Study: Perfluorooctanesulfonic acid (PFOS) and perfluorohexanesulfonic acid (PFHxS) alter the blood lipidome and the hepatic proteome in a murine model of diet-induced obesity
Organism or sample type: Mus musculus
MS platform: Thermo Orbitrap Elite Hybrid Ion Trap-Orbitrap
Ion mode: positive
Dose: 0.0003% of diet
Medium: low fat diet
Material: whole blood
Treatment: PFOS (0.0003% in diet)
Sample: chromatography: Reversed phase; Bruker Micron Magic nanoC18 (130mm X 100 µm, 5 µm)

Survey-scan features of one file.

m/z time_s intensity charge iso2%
354.807 2545 4.0e3 1 -
355.421 2545 3.1e3 - -
640.631 2545 2.9e3 - -
354.639 2545 2.6e3 - -
355.374 2545 2.6e3 - -
785.146 2545 2.4e3 - -
355.358 2545 2.4e3 - -
355.506 2545 2.3e3 - -
354.574 2545 2.2e3 - -
355.396 2545 2.1e3 - -
1005.243 2545 2.0e3 - -
457.350 2545 2.0e3 - -
355.529 2545 2.0e3 - -
354.681 2545 1.9e3 - -
355.564 2545 1.9e3 - -
354.537 2545 1.9e3 - -
370.085 2545 1.9e3 - -
355.495 2545 1.8e3 - -
370.241 2545 1.4e3 - -
545.402 2545 1.3e3 - -
354.584 2545 1.3e3 - -
370.122 2545 1.2e3 - -
354.530 2545 1.1e3 - -
361.032 2545 1.1e3 - -
876.179 2545 1.0e3 - -
1338.343 2545 1.0e3 - -
361.067 2545 1.0e3 - -
355.799 2545 9.4e2 - -
787.144 2545 8.9e2 - -
356.320 2545 8.7e2 - -
355.774 2545 8.7e2 - -
354.489 2545 8.6e2 - -
1299.318 2545 8.6e2 - -
355.410 2548 1.8e3 - -
515.355 2548 1.1e3 - -
427.304 2548 1.1e3 - -
356.487 2548 8.4e2 - -
354.712 2550 2.2e3 - -
354.542 2550 2.0e3 - -
354.743 2550 1.9e3 - -
355.367 2550 1.9e3 3 -
354.697 2550 1.7e3 - -
355.432 2550 1.5e3 - -
355.626 2550 1.2e3 - -
471.329 2550 1.1e3 - -
655.315 2550 1.1e3 - -
355.633 2550 9.9e2 - -
354.509 2550 9.3e2 - -
375.095 2553 1.3e4 1 -
355.610 2553 1.7e3 - -
354.546 2553 1.6e3 - -
355.617 2553 1.4e3 - -
356.468 2553 8.9e2 - -
354.752 2555 3.0e3 - -
355.386 2555 2.1e3 - -
355.444 2555 2.0e3 - -
354.763 2555 2.0e3 - -
354.587 2555 2.0e3 - -
355.584 2555 1.9e3 - -
354.603 2555 1.5e3 - -
354.559 2555 1.4e3 - -
354.478 2555 1.2e3 - -
856.472 2555 1.1e3 - -
356.553 2555 7.1e2 - -
354.666 2556 2.1e3 - -
354.634 2556 1.9e3 - -
354.748 2556 1.8e3 - -
355.376 2556 1.7e3 - -
355.389 2556 1.5e3 - -
355.549 2556 1.4e3 - -
356.335 2556 1.4e3 - -
355.473 2556 1.4e3 - -
355.606 2556 1.1e3 - -
384.951 2556 9.0e2 - -
575.104 2556 8.7e2 - -
436.173 2563 2.4e3 - -
355.520 2563 1.4e3 - -
395.099 2567 1.5e3 - -
784.582 2567 1.4e3 - -
855.205 2571 1.4e4 1 55
818.211 2571 1.2e4 - -
765.154 2571 1.2e4 1 52
760.199 2571 1.1e4 1 46
782.568 2571 1.0e4 - -
850.249 2571 8.6e3 1 48
369.086 2571 8.4e3 1 -
469.117 2571 8.4e3 1 -
799.180 2571 6.2e3 - -
453.140 2571 5.1e3 - -
366.373 2571 4.8e3 1 -
619.096 2571 4.5e3 - -
565.053 2571 3.9e3 - -
679.154 2571 3.8e3 1 -
913.192 2571 3.6e3 - -
635.127 2571 3.2e3 1 41
1220.343 2571 3.1e3 1 -
909.237 2571 3.1e3 1 42
595.582 2571 3.0e3 - -
640.070 2571 2.8e3 1 -
385.235 2571 2.8e3 - -
478.997 2571 2.7e3 - -
531.385 2571 2.4e3 - -
609.987 2571 2.3e3 - -
1024.237 2571 2.2e3 - -
429.373 2571 2.1e3 - -
498.118 2571 2.1e3 - -
531.101 2571 2.1e3 - -
443.334 2571 1.9e3 - -
466.245 2571 1.9e3 - -
565.565 2571 1.8e3 - -
573.163 2571 1.7e3 - -
808.584 2571 1.7e3 - -
728.142 2571 1.7e3 - -
469.328 2571 1.6e3 - -
355.501 2571 1.6e3 - -
385.117 2571 1.6e3 - -
383.243 2571 1.5e3 - -
786.145 2571 1.4e3 - -
647.182 2571 1.4e3 - -
980.277 2571 1.4e3 1 -
1098.256 2571 1.3e3 - -
467.373 2571 1.3e3 - -
684.006 2571 1.3e3 - -
604.601 2571 1.3e3 - -
1171.274 2571 1.3e3 - -
354.581 2571 1.3e3 - -
1128.313 2571 1.1e3 - -
723.180 2571 1.1e3 - -
458.970 2571 1.0e3 - -
854.246 2571 9.6e2 - -
369.352 2575 8.9e3 1 -
781.185 2575 6.8e3 1 42
1078.261 2575 6.2e3 1 -
601.308 2575 4.6e3 1 -
1072.306 2575 4.5e3 1 105
801.180 2575 3.1e3 - -
1223.343 2575 2.6e3 1 -
698.058 2575 2.3e3 - -
402.988 2575 2.3e3 - -
915.192 2575 2.0e3 1 -
732.552 2575 1.9e3 - -
355.397 2575 1.6e3 - -
677.175 2575 1.6e3 - -
610.985 2575 1.5e3 - -
1300.318 2575 1.4e3 1 80
523.262 2575 1.4e3 - -
753.612 2575 1.4e3 - -
814.630 2575 1.3e3 - -
1295.362 2575 1.3e3 1 -
656.122 2575 1.3e3 - -
404.944 2575 1.3e3 - -
714.090 2575 1.2e3 - -
1076.303 2575 1.2e3 - -
492.034 2575 1.2e3 - -
559.516 2575 1.1e3 - -
537.966 2575 1.1e3 - -
760.583 2579 1.1e4 1 12
788.614 2579 8.2e3 1 17
758.568 2579 5.8e3 1 -
734.568 2579 5.4e3 1 -
519.523 2579 2.6e3 - -
806.567 2579 2.4e3 1 -
786.599 2579 1.9e3 - -
589.140 2579 1.4e3 - -
810.599 2579 1.3e3 - -
593.597 2579 1.3e3 - -
384.987 2579 1.2e3 - -
354.589 2579 1.2e3 - -
376.260 2579 1.1e3 - -
421.993 2579 1.1e3 - -
458.084 2579 9.7e2 - -
579.104 2584 1.5e4 1 -
401.021 2584 1.2e4 1 18
667.174 2584 1.0e4 1 34
433.088 2584 9.6e3 - -
443.104 2584 4.6e3 1 -
353.267 2584 4.2e3 - -
413.325 2584 4.2e3 - -
783.571 2584 4.0e3 - -
475.039 2584 3.4e3 - -
908.236 2584 3.4e3 - -
507.083 2584 3.4e3 - -
374.103 2584 3.1e3 - -
925.270 2584 3.0e3 - -
840.440 2584 2.9e3 1 -
545.114 2584 2.8e3 - -
433.046 2584 2.7e3 - -
513.142 2584 2.5e3 - -
387.275 2584 2.5e3 - -
705.189 2584 2.4e3 1 -
567.068 2584 2.2e3 - -
460.988 2584 2.2e3 - -
669.155 2584 2.1e3 - -
626.037 2584 2.0e3 - -
544.338 2584 1.9e3 - -
367.335 2584 1.7e3 - -
582.101 2584 1.7e3 - -
439.125 2584 1.6e3 - -
549.058 2584 1.5e3 - -
355.476 2584 1.5e3 - -
